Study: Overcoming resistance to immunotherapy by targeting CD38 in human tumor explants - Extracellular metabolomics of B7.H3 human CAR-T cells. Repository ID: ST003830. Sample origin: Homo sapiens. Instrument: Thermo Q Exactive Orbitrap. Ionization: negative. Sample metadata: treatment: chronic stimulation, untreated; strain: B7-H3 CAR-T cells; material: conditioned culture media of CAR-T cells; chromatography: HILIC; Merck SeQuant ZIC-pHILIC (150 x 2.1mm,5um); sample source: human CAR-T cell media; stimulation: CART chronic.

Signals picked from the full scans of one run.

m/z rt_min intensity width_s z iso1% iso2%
865.726 17.65 6.3e5 17 - - -
458.825 17.65 6.3e5 8 - - -
755.088 17.65 5.4e5 6 - - -
87.972 17.65 5.1e5 23 - - -
185.975 17.65 5.0e5 33 - - -
99.748 17.65 4.4e5 17 - - -
182.923 17.65 4.1e5 16 - - -
895.703 17.67 1.9e6 17 - - -
124.001 17.67 1.7e6 38 - - -
931.024 17.67 1.2e6 21 - - -
286.890 17.67 1.1e6 16 - - -
643.797 17.67 1.0e6 17 - - -
880.715 17.67 7.8e5 18 - - -
392.854 17.67 7.7e5 25 - - -
70.311 17.67 7.2e5 25 - - -
646.787 17.67 6.5e5 9 - - -
367.857 17.67 5.7e5 9 - - -
245.958 17.67 5.5e5 16 - - -
85.751 17.67 5.3e5 25 - - -
561.318 17.67 4.9e5 6 - - -
489.549 17.67 4.8e5 8 - - -
866.720 17.69 2.6e6 17 - - -
789.740 17.69 1.8e6 18 3 73 -
362.890 17.69 1.2e6 32 - - -
860.717 17.69 1.0e6 22 - - -
82.974 17.69 9.3e5 14 - - -
369.385 17.69 8.1e5 13 - - -
211.952 17.69 6.8e5 11 - - -
82.085 17.69 5.7e5 24 - - -
750.266 17.69 5.7e5 8 - - -
484.866 17.69 5.6e5 10 - - -
373.884 17.69 5.3e5 16 - - -
91.740 17.69 3.5e5 33 - - -
772.747 17.71 2.6e6 24 - - -
979.345 17.71 1.7e6 14 - - -
183.983 17.71 1.6e6 15 - - -
334.874 17.71 1.5e6 31 - - -
817.400 17.71 1.4e6 13 - - -
334.879 17.71 1.3e6 27 - - -
356.903 17.71 1.3e6 9 - - -
294.886 17.71 1.1e6 30 - - -
420.863 17.71 9.3e5 19 - - -
180.926 17.71 9.1e5 29 - - -
984.675 17.71 8.3e5 22 - - -
931.359 17.71 7.7e5 21 - - -
376.887 17.71 7.1e5 9 - - -
254.928 17.71 6.2e5 31 - - -
97.525 17.71 3.7e5 15 - - -
134.973 17.73 2.1e6 36 - - -
156.955 17.73 1.9e6 25 - - -
754.419 17.73 1.9e6 17 - - -
454.351 17.73 1.6e6 27 - - -
719.096 17.73 1.5e6 17 3 74 -
648.118 17.73 1.5e6 17 - - -
161.976 17.73 1.4e6 17 - - -
311.929 17.73 1.4e6 15 - - -
310.934 17.73 1.2e6 32 - - -
768.084 17.73 1.1e6 22 - - -
123.971 17.73 9.6e5 32 - - -
720.766 17.73 8.4e5 18 - - -
314.918 17.73 7.7e5 31 - - -
708.274 17.73 5.4e5 13 - - -
84.990 17.73 3.7e5 27 - - -
845.226 17.74 2.4e6 19 2 91 -
855.728 17.74 2.1e6 13 - - -
873.714 17.74 1.9e6 16 - - -
256.926 17.74 1.7e6 33 - - -
296.918 17.74 1.5e6 31 - - -
205.965 17.74 1.5e6 17 - - -
984.175 17.74 1.4e6 18 - - -
833.744 17.74 1.1e6 15 - - -
190.943 17.74 1.0e6 30 - - -
100.001 17.74 1.0e6 32 - - -
162.969 17.74 8.8e5 36 - - -
774.750 17.74 8.1e5 14 - - -
922.047 17.74 8.0e5 7 - - -
82.087 17.74 7.1e5 23 - - -
85.752 17.74 6.2e5 24 - - -
866.061 17.74 5.9e5 9 - - -
229.024 17.74 4.6e5 33 - - -
262.918 17.74 4.6e5 8 - - -
230.947 17.74 3.8e5 17 - - -
966.013 17.76 2.6e6 11 - - -
878.211 17.76 2.5e6 19 2 86 -
162.967 17.76 2.3e6 34 - - -
767.750 17.76 2.1e6 14 - - -
228.943 17.76 1.9e6 33 - - -
838.394 17.76 1.9e6 18 - - -
601.804 17.76 1.9e6 13 - - -
732.426 17.76 1.7e6 23 - - -
189.942 17.76 1.6e6 36 - - -
91.639 17.76 1.6e6 23 - - -
697.107 17.76 1.5e6 6 - - -
803.405 17.76 1.4e6 14 - - -
91.637 17.76 1.4e6 24 - - -
270.941 17.76 1.3e6 30 - - -
919.700 17.76 1.1e6 23 - - -
917.701 17.76 1.1e6 21 - - -
315.401 17.76 1.1e6 13 - - -
896.038 17.76 1.0e6 14 - - -
